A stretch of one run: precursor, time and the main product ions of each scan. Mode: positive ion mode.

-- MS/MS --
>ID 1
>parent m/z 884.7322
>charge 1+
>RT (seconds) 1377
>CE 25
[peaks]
121.0277 <100> | 213.0548 <61> |
217.2255 <21> | 275.3142 <25> |
317.3200 <22> | 373.2405 <24> |
397.3790 <31> | 566.0660 <20> |
583.9425 <21> | 621.4644 <24> |
697.1799 <41> | 708.1010 <22> |
714.6910 <24> | 731.1095 <27> |
790.1873 <24> | 884.7449 <39>

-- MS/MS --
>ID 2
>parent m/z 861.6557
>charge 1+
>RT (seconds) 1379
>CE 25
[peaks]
465.2828 <1> | 861.6558 <100>

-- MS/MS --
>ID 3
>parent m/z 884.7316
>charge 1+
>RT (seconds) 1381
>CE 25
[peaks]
105.1187 <25> | 109.8960 <26> |
113.9315 <35> | 121.0276 <100> |
123.1421 <31> | 181.2187 <29> |
213.0536 <97> | 317.9519 <28> |
325.7888 <27> | 370.6806 <33> |
389.3965 <28> | 397.3799 <67> |
443.0730 <28> | 484.1803 <37> |
637.1469 <30> | 694.8670 <32> |
778.2156 <30>

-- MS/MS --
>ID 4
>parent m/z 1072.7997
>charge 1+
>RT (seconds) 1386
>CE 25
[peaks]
205.9466 <28> | 221.2029 <31> |
248.2977 <31> | 263.2373 <50> |
301.9753 <31> | 334.4084 <32> |
337.2731 <100> | 370.0559 <35> |
383.4275 <27> | 471.3623 <27> |
487.7357 <32> | 514.1103 <35> |
532.9292 <29> | 564.5884 <30> |
967.6924 <34> | 980.1080 <35> |
992.3020 <34>

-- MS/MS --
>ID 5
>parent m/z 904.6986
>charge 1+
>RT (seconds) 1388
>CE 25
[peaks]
108.9348 <1> | 109.8717 <1> |
207.8132 <1> | 207.8275 <1> |
219.8413 <1> | 344.0466 <1> |
355.3506 <1> | 462.6549 <2> |
564.1997 <1> | 636.6268 <1> |
760.5939 <1> | 900.4183 <2> |
904.6954 <100>

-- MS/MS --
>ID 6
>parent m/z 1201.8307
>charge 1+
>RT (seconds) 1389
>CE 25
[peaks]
117.8689 <3> | 141.0550 <3> |
173.1547 <2> | 214.1167 <3> |
220.0941 <3> | 234.8288 <3> |
243.8526 <2> | 253.1323 <3> |
279.0759 <3> | 291.9521 <2> |
313.2904 <3> | 524.7078 <3> |
576.2138 <2> | 618.1757 <3> |
662.6004 <3> | 685.0438 <3> |
849.5869 <3> | 906.1318 <2> |
932.4960 <2> | 1106.6542 <4> |
1129.9004 <5> | 1201.8267 <100>

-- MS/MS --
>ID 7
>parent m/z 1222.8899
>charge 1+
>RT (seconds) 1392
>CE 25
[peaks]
111.8874 <12> | 175.9060 <14> |
186.0222 <13> | 214.2555 <13> |
255.2832 <13> | 337.2720 <100> |
339.2885 <61> | 362.7323 <12> |
409.3008 <18> | 409.7753 <14> |
451.7643 <12> | 481.1350 <11> |
481.1723 <10> | 599.5024 <26> |
601.5134 <72> | 617.5103 <35> |
783.0014 <13> | 872.4027 <12> |
1011.4733 <12> | 1129.9265 <26> |
1206.3672 <14> | 1219.7677 <13>

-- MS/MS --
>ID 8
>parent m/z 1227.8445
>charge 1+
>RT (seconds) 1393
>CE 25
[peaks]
117.8424 <1> | 134.8898 <1> |
157.8864 <1> | 170.0936 <1> |
196.2121 <1> | 197.0709 <1> |
462.3117 <1> | 468.1393 <1> |
671.0251 <1> | 920.4790 <1> |
947.6038 <4> | 948.6104 <2> |
1129.8981 <1> | 1144.7552 <1> |
1146.5941 <1> | 1227.8430 <100>

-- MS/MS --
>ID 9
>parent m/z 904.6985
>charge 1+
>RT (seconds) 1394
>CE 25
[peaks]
131.8779 <2> | 149.0845 <3> |
261.8539 <3> | 310.1817 <2> |
367.0528 <3> | 393.2080 <3> |
396.3163 <3> | 481.5786 <3> |
550.7131 <2> | 732.4004 <3> |
904.6953 <100>

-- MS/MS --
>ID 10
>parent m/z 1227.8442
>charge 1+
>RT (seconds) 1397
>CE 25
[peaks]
128.9398 <1> | 155.9014 <1> |
282.0980 <1> | 323.8475 <1> |
338.2687 <1> | 425.9633 <1> |
451.8255 <1> | 467.8333 <1> |
503.7723 <1> | 564.3193 <1> |
582.3292 <1> | 647.4485 <1> |
715.8481 <1> | 845.3102 <1> |
888.3068 <1> | 945.5876 <2> |
946.5970 <1> | 947.6018 <3> |
948.5942 <1> | 1106.6174 <1> |
1129.9076 <2> | 1227.8442 <100>

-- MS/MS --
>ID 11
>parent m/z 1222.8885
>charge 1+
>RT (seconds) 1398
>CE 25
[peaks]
121.1010 <8> | 245.2238 <10> |
263.2361 <16> | 335.2581 <10> |
337.2727 <100> | 339.2878 <80> |
354.3132 <8> | 389.2682 <15> |
391.2871 <9> | 392.8489 <8> |
407.2756 <19> | 409.2912 <12> |
428.7906 <9> | 477.0218 <9> |
599.5006 <14> | 601.5167 <91> |
617.5072 <17> | 619.5328 <18> |
647.4689 <13> | 737.6048 <8> |
1129.8907 <13> | 1171.1631 <9>

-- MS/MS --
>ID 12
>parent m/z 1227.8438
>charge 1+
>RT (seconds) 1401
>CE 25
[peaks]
136.0765 <1> | 169.9727 <1> |
178.0704 <1> | 242.2317 <1> |
286.7523 <1> | 489.7437 <1> |
540.2941 <1> | 552.5518 <1> |
641.8015 <1> | 647.4699 <14> |
716.6277 <1> | 775.2221 <1> |
945.5837 <3> | 947.6172 <2> |
1106.6488 <1> | 1129.9170 <2> |
1227.8433 <100>

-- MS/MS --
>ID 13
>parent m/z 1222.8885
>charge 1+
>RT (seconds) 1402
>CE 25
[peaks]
123.1167 <6> | 261.2210 <8> |
263.2348 <16> | 265.2517 <9> |
318.0836 <6> | 335.2580 <8> |
337.2728 <100> | 338.2739 <7> |
339.2886 <91> | 340.2916 <9> |
371.2574 <12> | 389.2669 <14> |
407.2770 <11> | 425.2962 <8> |
599.4977 <16> | 601.5177 <70> |
602.5219 <21> | 603.5313 <7> |
617.5141 <12> | 619.5276 <17> |
647.4710 <10> | 1129.9304 <10>

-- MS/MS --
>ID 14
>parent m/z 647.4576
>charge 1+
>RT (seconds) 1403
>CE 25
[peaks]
147.1163 <1> | 291.1149 <1> |
347.1762 <3> | 385.2274 <1> |
403.2385 <1> | 441.2908 <4> |
442.2950 <1> | 591.3948 <1> |
592.3990 <1> | 647.4574 <100>

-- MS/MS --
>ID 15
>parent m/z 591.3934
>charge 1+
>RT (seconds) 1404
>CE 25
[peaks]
134.6364 <2> | 243.3405 <2> |
292.6511 <2> | 385.2291 <2> |
573.9064 <2> | 591.3945 <100>

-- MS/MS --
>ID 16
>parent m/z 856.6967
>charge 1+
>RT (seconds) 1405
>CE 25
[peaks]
107.9588 <8> | 147.1142 <11> |
163.1682 <11> | 165.0556 <10> |
325.4019 <13> | 395.3671 <21> |
397.3813 <100> | 511.5828 <10> |
529.0107 <10> | 560.1270 <11> |
647.4708 <72> | 648.0761 <11> |
656.9271 <10> | 724.9424 <11> |
854.6217 <15>

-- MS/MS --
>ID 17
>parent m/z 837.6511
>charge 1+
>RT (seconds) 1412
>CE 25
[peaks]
156.8789 <1> | 231.2360 <1> |
247.9180 <1> | 310.9680 <1> |
441.2797 <1> | 542.9661 <1> |
694.8980 <1> | 753.8837 <1> |
770.8556 <1> | 837.6550 <100>

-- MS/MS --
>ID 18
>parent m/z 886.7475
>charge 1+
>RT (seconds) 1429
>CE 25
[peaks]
132.0972 <35> | 160.1394 <33> |
164.0221 <35> | 313.8643 <36> |
378.4565 <39> | 382.7453 <36> |
390.4471 <31> | 397.3804 <70> |
428.0164 <33> | 451.6947 <44> |
462.1150 <38> | 509.0889 <35> |
516.1931 <35> | 647.4625 <100> |
679.9143 <37> | 682.5491 <34> |
729.9091 <41>

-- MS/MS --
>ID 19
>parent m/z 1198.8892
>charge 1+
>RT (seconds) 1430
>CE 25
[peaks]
138.1414 <20> | 203.8439 <18> |
313.2727 <92> | 326.3827 <22> |
337.2720 <54> | 339.2876 <100> |
397.1385 <20> | 575.4978 <43> |
577.5153 <67> | 594.2949 <17> |
601.5165 <57> | 621.3477 <19> |
679.8903 <16> | 847.3201 <18> |
955.7590 <20> | 1129.8892 <30>

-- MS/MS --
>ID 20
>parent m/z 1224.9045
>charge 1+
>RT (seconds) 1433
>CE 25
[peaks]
263.2348 <11> | 265.2526 <15> |
285.7852 <5> | 337.2721 <70> |
339.2882 <100> | 369.2542 <5> |
373.2753 <9> | 389.2711 <8> |
391.2814 <11> | 407.2755 <7> |
409.2931 <22> | 427.3027 <14> |
553.9063 <5> | 601.5162 <65> |
603.5314 <28> | 617.4982 <6> |
619.5228 <9> | 647.4794 <10> |
861.9199 <5> | 1146.6062 <6> |
1168.3887 <5> | 1211.7401 <5>

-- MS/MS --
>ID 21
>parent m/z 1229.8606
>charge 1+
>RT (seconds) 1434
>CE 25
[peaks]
129.1083 <1> | 138.1679 <1> |
180.1051 <1> | 304.7096 <1> |
325.0519 <1> | 368.0896 <1> |
417.1761 <1> | 442.4543 <1> |
504.9954 <1> | 565.8786 <1> |
641.6588 <1> | 705.8498 <1> |
905.7449 <1> | 920.4197 <1> |
947.6055 <2> | 948.6210 <1> |
949.6166 <3> | 1109.1725 <1> |
1129.7720 <1> | 1227.8079 <1> |
1229.8595 <100>

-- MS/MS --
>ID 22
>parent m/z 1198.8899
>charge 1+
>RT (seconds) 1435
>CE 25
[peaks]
134.0698 <24> | 186.9131 <22> |
238.2285 <22> | 243.2321 <24> |
262.7542 <20> | 313.2727 <100> |
336.6956 <23> | 337.2723 <100> |
339.2869 <85> | 390.9604 <24> |
401.2855 <41> | 450.7075 <23> |
520.3630 <23> | 575.4978 <47> |
577.5225 <68> | 701.6245 <27> |
767.9357 <25> | 906.7996 <25> |
1129.8385 <32>

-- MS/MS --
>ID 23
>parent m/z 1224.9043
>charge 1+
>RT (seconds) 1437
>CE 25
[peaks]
245.2263 <5> | 263.2372 <8> |
265.2499 <13> | 335.2564 <6> |
337.2725 <74> | 339.2881 <100> |
371.2570 <7> | 373.2725 <6> |
389.2690 <9> | 391.2809 <13> |
407.2725 <9> | 409.2922 <14> |
411.3134 <6> | 427.3023 <8> |
429.3170 <12> | 599.5007 <9> |
601.5178 <42> | 603.5323 <44> |
617.5083 <11> | 619.5250 <10> |
1114.5665 <5> | 1129.8876 <5>

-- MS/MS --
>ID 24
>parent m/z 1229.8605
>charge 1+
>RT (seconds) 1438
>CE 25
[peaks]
119.0845 <1> | 123.1094 <1> |
325.8155 <1> | 337.2684 <1> |
340.2873 <1> | 377.1284 <1> |
399.7483 <1> | 484.8049 <1> |
520.4520 <1> | 570.3060 <1> |
618.5044 <1> | 647.4726 <1> |
667.1550 <1> | 690.1632 <1> |
861.4868 <1> | 947.6019 <3> |
948.6207 <1> | 949.6212 <2> |
950.6170 <1> | 1129.8940 <1> |
1229.8595 <100>

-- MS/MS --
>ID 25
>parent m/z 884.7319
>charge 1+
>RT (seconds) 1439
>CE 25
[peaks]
121.0280 <98> | 140.9967 <21> |
168.0648 <44> | 204.2236 <21> |
213.0537 <75> | 218.1303 <23> |
221.8879 <21> | 245.3032 <20> |
397.3791 <83> | 470.3448 <100> |
575.7094 <22> | 697.1860 <57> |
711.9266 <23>

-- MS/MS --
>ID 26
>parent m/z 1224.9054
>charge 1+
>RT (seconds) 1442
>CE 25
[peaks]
126.9386 <6> | 263.2351 <17> |
291.2292 <5> | 317.2447 <6> |
335.2528 <8> | 337.2725 <100> |
339.2881 <66> | 341.3039 <61> |
371.2585 <8> | 389.2648 <11> |
407.2794 <19> | 409.2994 <6> |
425.2850 <8> | 429.3192 <14> |
599.4979 <12> | 601.5197 <25> |
603.5322 <95> | 617.5073 <14> |
784.7759 <5> | 952.7054 <5> |
1123.2045 <6> | 1129.8896 <8>

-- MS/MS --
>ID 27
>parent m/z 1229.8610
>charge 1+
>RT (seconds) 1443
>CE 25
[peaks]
180.1930 <1> | 341.3065 <1> |
344.7466 <1> | 616.2914 <1> |
945.5922 <2> | 946.5903 <1> |
947.5946 <1> | 949.6177 <2> |
950.6136 <1> | 1129.8922 <1> |
1229.8593 <100>

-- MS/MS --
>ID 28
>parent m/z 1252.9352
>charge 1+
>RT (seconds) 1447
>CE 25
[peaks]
130.1295 <34> | 238.9327 <35> |
275.7996 <37> | 307.8582 <36> |
337.2701 <100> | 468.0959 <38> |
481.1966 <43> | 588.1838 <40> |
1002.1883 <39> | 1129.8920 <71> |
1252.9250 <39>

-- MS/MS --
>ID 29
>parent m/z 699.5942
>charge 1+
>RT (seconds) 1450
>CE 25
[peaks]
104.9998 <56> | 110.0193 <15> |
121.0277 <59> | 123.0109 <20> |
146.8652 <17> | 147.0469 <20> |
167.9899 <16> | 272.9745 <15> |
340.0984 <15> | 429.3035 <37> |
447.8122 <14> | 469.1816 <18> |
541.8383 <16> | 647.5645 <18> |
674.7012 <16> | 679.6789 <20> |
699.5915 <100>

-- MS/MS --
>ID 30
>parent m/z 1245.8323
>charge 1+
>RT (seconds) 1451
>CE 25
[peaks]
204.2351 <6> | 286.0511 <7> |
327.8687 <6> | 412.4381 <7> |
459.3747 <6> | 543.0029 <6> |
869.0494 <6> | 942.9545 <6> |
1106.6614 <11> | 1129.8900 <15> |
1245.8335 <100>

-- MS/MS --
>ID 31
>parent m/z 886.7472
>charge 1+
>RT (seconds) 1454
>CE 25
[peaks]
126.1363 <71> | 172.0882 <69> |
284.2749 <89> | 394.3656 <76> |
406.7386 <82> | 412.6776 <79> |
456.8588 <88> | 475.4742 <88> |
525.8680 <75> | 551.0652 <84> |
680.9441 <100>

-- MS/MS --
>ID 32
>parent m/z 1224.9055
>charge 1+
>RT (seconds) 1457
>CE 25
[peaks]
104.0150 <25> | 115.1453 <25> |
165.8270 <27> | 172.2169 <34> |
200.9179 <24> | 246.8730 <26> |
302.3716 <27> | 337.2728 <100> |
339.2880 <69> | 341.3041 <65> |
429.7041 <25> | 596.2429 <25> |
603.5312 <83> | 639.5283 <28> |
698.0044 <29> | 726.1522 <25> |
742.9224 <30> | 765.8488 <24> |
925.8817 <35> | 969.9952 <32> |
1129.9249 <44>

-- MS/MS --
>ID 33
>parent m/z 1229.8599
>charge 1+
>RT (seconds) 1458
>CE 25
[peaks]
124.1247 <2> | 197.1473 <3> |
279.9782 <3> | 309.1168 <2> |
494.3619 <3> | 524.7206 <3> |
541.7584 <3> | 708.9476 <3> |
723.8758 <2> | 801.3527 <3> |
840.0131 <3> | 855.1066 <3> |
1129.9091 <3> | 1180.6190 <3> |
1181.1541 <3> | 1229.8582 <100>

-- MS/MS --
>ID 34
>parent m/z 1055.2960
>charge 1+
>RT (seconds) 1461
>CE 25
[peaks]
149.0443 <9> | 167.0543 <23> |
209.1019 <14> | 225.0417 <24> |
239.0942 <72> | 281.1407 <23> |
299.0608 <90> | 300.0609 <11> |
341.1064 <32> | 355.0685 <100> |
356.0693 <25> | 359.0275 <45> |
369.1221 <10> | 373.0802 <17> |
415.0345 <25> | 415.1264 <53> |
416.1278 <20> | 419.0829 <12> |
429.0870 <44> | 430.0875 <14> |
489.1469 <13> | 503.1025 <16>

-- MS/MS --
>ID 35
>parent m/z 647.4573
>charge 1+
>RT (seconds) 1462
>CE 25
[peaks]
118.0873 <1> | 182.8223 <1> |
215.9507 <1> | 219.8367 <1> |
245.0255 <1> | 282.2840 <1> |
333.0080 <1> | 356.4081 <1> |
375.3558 <1> | 432.2271 <1> |
591.3922 <1> | 647.4565 <100>

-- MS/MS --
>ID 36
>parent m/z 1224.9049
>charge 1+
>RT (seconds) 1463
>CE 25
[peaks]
101.0652 <45> | 156.9975 <45> |
182.1730 <49> | 188.0705 <45> |
190.0415 <56> | 200.8775 <47> |
213.8060 <43> | 236.9238 <41> |
238.7926 <43> | 240.0703 <39> |
242.9640 <43> | 337.2703 <56> |
341.3033 <60> | 603.5281 <57> |
928.5892 <50> | 1022.6355 <41> |
1119.4764 <48> | 1129.8855 <74> |
1222.8590 <100>

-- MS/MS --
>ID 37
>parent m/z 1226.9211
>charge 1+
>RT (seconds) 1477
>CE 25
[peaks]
127.0381 <4> | 145.0485 <5> |
247.2421 <6> | 263.2362 <11> |
265.2519 <17> | 267.2660 <9> |
337.2724 <69> | 339.2879 <100> |
341.3037 <76> | 373.2679 <7> |
391.2808 <12> | 407.2765 <6> |
409.2924 <18> | 411.3076 <10> |
427.3034 <11> | 429.3194 <30> |
601.5166 <40> | 603.5317 <64> |
605.5477 <28> | 619.5253 <8> |
1129.8907 <5> | 1224.7993 <4>

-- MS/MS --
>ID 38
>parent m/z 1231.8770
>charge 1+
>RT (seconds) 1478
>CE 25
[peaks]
136.8746 <6> | 136.9861 <4> |
338.2782 <1> | 340.2887 <1> |
605.5439 <1> | 947.6013 <2> |
948.5990 <1> | 949.6123 <2> |
950.6149 <1> | 951.6360 <1> |
952.6364 <1> | 1129.9023 <1> |
1229.8245 <1> | 1229.9020 <1> |
1231.8755 <100>

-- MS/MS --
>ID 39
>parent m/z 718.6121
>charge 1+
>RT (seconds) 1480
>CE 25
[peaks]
151.1974 <14> | 178.9689 <15> |
197.7942 <14> | 379.0761 <16> |
389.0960 <17> | 434.1569 <14> |
603.5341 <21> | 699.2013 <25> |
718.6105 <100>

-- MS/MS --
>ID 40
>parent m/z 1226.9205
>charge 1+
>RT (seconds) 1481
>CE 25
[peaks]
263.2359 <19> | 265.2521 <20> |
337.2722 <72> | 339.2877 <91> |
341.3037 <100> | 345.3340 <4> |
371.2560 <8> | 373.2729 <11> |
389.2635 <8> | 391.2836 <11> |
407.2781 <8> | 409.2924 <17> |
411.3088 <8> | 425.2871 <4> |
427.3037 <11> | 429.3189 <22> |
601.5168 <25> | 603.5311 <66> |
605.5471 <61> | 619.5239 <9> |
1129.8920 <4> | 1213.8839 <4>

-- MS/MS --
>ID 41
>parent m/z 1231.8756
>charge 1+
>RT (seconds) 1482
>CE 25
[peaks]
136.8748 <5> | 136.9862 <4> |
340.2892 <1> | 342.3101 <1> |
947.6021 <3> | 948.6031 <2> |
949.6227 <2> | 950.6265 <1> |
951.6362 <1> | 952.6572 <1> |
1129.9313 <1> | 1229.8174 <1> |
1229.9355 <1> | 1231.8755 <100>

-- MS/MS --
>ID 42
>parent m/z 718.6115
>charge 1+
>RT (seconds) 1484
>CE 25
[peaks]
257.0999 <17> | 271.7183 <15> |
297.2947 <16> | 603.5360 <23> |
718.6133 <100>

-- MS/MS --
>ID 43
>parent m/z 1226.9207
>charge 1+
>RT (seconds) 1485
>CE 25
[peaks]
185.8259 <5> | 263.2379 <10> |
265.2522 <15> | 335.2577 <5> |
337.2723 <52> | 339.2880 <72> |
341.3037 <100> | 371.2535 <5> |
389.2647 <5> | 407.2767 <10> |
409.2931 <13> | 425.2958 <6> |
427.3084 <7> | 429.3173 <12> |
601.5201 <19> | 603.5305 <57> |
605.5475 <66> | 785.6092 <5> |
990.9622 <4> | 1074.7200 <4> |
1117.6677 <5> | 1129.9303 <7>

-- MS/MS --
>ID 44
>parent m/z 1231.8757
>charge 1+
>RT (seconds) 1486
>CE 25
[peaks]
136.8745 <5> | 136.9860 <4> |
452.1593 <1> | 500.0442 <1> |
653.8693 <1> | 947.5997 <3> |
948.6105 <1> | 949.6208 <1> |
1028.1934 <1> | 1083.7898 <1> |
1106.6556 <1> | 1129.9083 <1> |
1214.6244 <1> | 1229.8136 <1> |
1231.8743 <100>

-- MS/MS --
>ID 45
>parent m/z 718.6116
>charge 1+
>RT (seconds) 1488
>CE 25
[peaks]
100.8894 <71> | 103.0179 <78> |
107.9492 <100> | 113.1096 <83> |
167.9398 <70> | 348.3134 <85>

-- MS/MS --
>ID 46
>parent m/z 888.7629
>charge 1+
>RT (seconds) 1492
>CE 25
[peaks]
152.1063 <75> | 213.2442 <85> |
478.2854 <100> | 521.3189 <85> |
556.9380 <86> | 668.5657 <83> |
834.1316 <86>

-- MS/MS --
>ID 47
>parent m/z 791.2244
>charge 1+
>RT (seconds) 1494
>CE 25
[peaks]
121.0277 <100> | 172.9276 <6> |
213.0539 <34> | 242.0618 <6> |
252.2709 <7> | 290.2418 <6> |
758.5419 <7> | 773.2036 <9> |
789.2088 <18> | 791.2241 <87>

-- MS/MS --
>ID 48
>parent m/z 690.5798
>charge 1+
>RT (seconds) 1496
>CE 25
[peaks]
204.0735 <51> | 295.0379 <62> |
364.2526 <50> | 381.9003 <50> |
511.5164 <49> | 537.2428 <67> |
673.5576 <71> | 688.5785 <100>

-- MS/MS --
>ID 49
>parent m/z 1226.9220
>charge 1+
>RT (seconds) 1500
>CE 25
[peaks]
127.8827 <37> | 192.8473 <46> |
234.2318 <37> | 339.2886 <100> |
341.3055 <59> | 497.9413 <43> |
605.5530 <51> | 610.4492 <40> |
915.9814 <42> | 1012.7371 <40> |
1129.8912 <64>

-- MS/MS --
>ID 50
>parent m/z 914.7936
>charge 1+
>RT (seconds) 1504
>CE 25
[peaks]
190.0766 <94> | 366.8632 <100> |
374.4079 <86> | 477.5128 <89> |
655.7697 <86> | 669.6150 <94>

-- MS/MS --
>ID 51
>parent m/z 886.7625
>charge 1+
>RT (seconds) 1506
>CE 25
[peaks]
107.0840 <50> | 109.1004 <69> |
121.1010 <88> | 121.9732 <38> |
123.1166 <72> | 134.1060 <40> |
135.1166 <100> | 137.1316 <83> |
149.1319 <79> | 158.8653 <38> |
163.1488 <54> | 174.8832 <36> |
175.0242 <44> | 189.1605 <48> |
211.1396 <34> | 220.2708 <37> |
242.0379 <35> | 349.6527 <47> |
375.2782 <38> | 458.2761 <53> |
553.8283 <55> | 809.7050 <63>

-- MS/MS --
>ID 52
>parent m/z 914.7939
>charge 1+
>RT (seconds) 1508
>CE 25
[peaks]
104.9733 <93> | 137.0480 <74> |
140.9904 <95> | 148.0339 <93> |
178.8894 <88> | 192.2100 <85> |
207.9052 <88> | 313.3476 <88> |
323.8124 <81> | 368.2029 <82> |
407.2668 <83> | 413.9414 <76> |
465.8745 <84> | 578.8655 <100> |
617.0462 <84> | 830.7950 <85> |
862.3568 <80>

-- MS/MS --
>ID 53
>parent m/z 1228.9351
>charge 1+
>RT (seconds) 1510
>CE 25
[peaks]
265.2513 <7> | 267.2676 <8> |
269.2578 <5> | 337.2675 <7> |
339.2880 <100> | 341.3043 <31> |
391.2847 <7> | 409.2923 <6> |
411.3087 <12> | 427.3029 <8> |
429.3195 <24> | 465.0868 <6> |
477.6778 <6> | 586.3436 <7> |
603.5322 <49> | 605.5497 <30> |
837.9991 <5> | 859.1973 <5> |
864.0874 <5> | 868.6607 <5> |
1003.4018 <6> | 1106.6437 <7>

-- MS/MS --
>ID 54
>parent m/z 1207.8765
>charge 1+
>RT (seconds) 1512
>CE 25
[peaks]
107.1161 <1> | 155.9984 <1> |
216.9485 <1> | 221.9149 <1> |
429.3772 <2> | 445.2633 <2> |
545.4720 <1> | 923.6025 <3> |
969.6458 <1> | 1129.9060 <2> |
1175.3578 <1> | 1207.8737 <100>

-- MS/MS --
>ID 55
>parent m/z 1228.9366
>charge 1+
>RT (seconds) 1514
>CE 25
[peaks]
109.1003 <5> | 111.0432 <5> |
123.9972 <4> | 127.0076 <4> |
127.0379 <4> | 139.0634 <4> |
145.0481 <5> | 265.2516 <14> |
267.2674 <12> | 337.2719 <27> |
339.2881 <100> | 341.3040 <78> |
373.2733 <7> | 391.2832 <10> |
409.2931 <18> | 411.3098 <15> |
427.3019 <13> | 429.3191 <39> |
556.9820 <4> | 603.5322 <69> |
605.5480 <68> | 837.7564 <4>

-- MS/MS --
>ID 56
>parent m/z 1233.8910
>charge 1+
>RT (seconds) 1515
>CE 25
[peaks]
137.0987 <5> | 339.2885 <1> |
342.3049 <1> | 606.5535 <1> |
805.5779 <1> | 949.6129 <3> |
950.6254 <2> | 951.6290 <1> |
952.6521 <1> | 953.6604 <1> |
1129.9294 <1> | 1231.8544 <2> |
1233.8917 <100>

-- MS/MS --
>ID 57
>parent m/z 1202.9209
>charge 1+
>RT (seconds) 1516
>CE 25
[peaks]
288.2813 <33> | 313.2717 <53> |
339.2860 <100> | 341.3045 <92> |
401.2841 <70> | 409.1041 <35> |
429.3162 <78> | 474.4356 <39> |
569.2587 <34> | 605.5508 <62> |
613.4879 <40> | 655.8414 <32> |
939.1691 <40> | 989.3156 <30> |
1106.6915 <39> | 1129.9215 <51>

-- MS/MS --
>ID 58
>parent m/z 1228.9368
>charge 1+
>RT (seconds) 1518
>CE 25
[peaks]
123.1152 <4> | 127.0388 <5> |
185.8306 <4> | 263.2345 <7> |
265.2520 <12> | 267.2664 <12> |
327.3218 <7> | 337.2723 <51> |
339.2880 <75> | 341.3039 <100> |
343.1167 <4> | 345.3357 <4> |
373.2695 <5> | 391.2820 <7> |
409.2914 <14> | 411.3083 <22> |
427.3026 <11> | 429.3191 <45> |
603.5317 <81> | 605.5479 <56> |
874.7283 <4> | 1129.8767 <6>

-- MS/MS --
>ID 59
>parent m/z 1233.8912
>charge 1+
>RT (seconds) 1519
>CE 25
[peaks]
137.0987 <5> | 339.2892 <1> |
341.3031 <1> | 342.3071 <1> |
949.6207 <3> | 950.6207 <2> |
951.6346 <1> | 953.6489 <1> |
1129.8873 <1> | 1231.9045 <1> |
1233.8918 <100>

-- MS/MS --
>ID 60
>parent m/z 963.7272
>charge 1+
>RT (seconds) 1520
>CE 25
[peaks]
165.1263 <4> | 235.1679 <2> |
291.2308 <100> | 292.2340 <5> |
329.2458 <2> | 347.2566 <16> |
348.2614 <1> | 365.2676 <2> |
655.4893 <36> | 656.4940 <3> |
963.7237 <22>

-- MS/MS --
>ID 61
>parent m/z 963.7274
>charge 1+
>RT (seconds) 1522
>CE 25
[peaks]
165.1263 <2> | 235.1698 <3> |
289.2156 <1> | 291.2310 <100> |
292.2336 <5> | 329.2468 <3> |
347.2566 <15> | 365.2677 <2> |
655.4905 <34> | 656.4961 <3> |
673.4922 <1> | 945.7115 <1> |
963.7253 <20>

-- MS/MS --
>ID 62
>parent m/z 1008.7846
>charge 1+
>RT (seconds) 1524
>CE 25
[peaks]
109.0694 <6> | 135.1255 <8> |
275.9252 <7> | 291.2310 <100> |
297.2242 <6> | 298.2509 <6> |
304.8905 <7> | 347.2570 <16> |
351.6562 <6> | 397.2598 <6> |
431.0363 <7> | 655.4908 <40> |
763.0295 <8> | 896.9650 <7> |
963.7257 <45>

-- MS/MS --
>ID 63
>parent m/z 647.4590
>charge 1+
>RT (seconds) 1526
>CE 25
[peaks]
124.0896 <2> | 205.7562 <2> |
208.0506 <2> | 257.2441 <2> |
271.1194 <2> | 289.0771 <2> |
290.1789 <2> | 320.1142 <2> |
322.1153 <2> | 374.8627 <2> |
454.9597 <2> | 471.5127 <2> |
501.3510 <2> | 599.7457 <2> |
612.1315 <2> | 647.4573 <100>

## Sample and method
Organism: Hevea confusa
MS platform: Thermo LTQ XL
Material: latex
Method: positive mode, reversed phase C18
Run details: sample source: Latex; species: H. confusa; chromatography: Reversed phase; CERI L-column3 C18 Metal-Free column (100 x 2mm, 2µm)
Study: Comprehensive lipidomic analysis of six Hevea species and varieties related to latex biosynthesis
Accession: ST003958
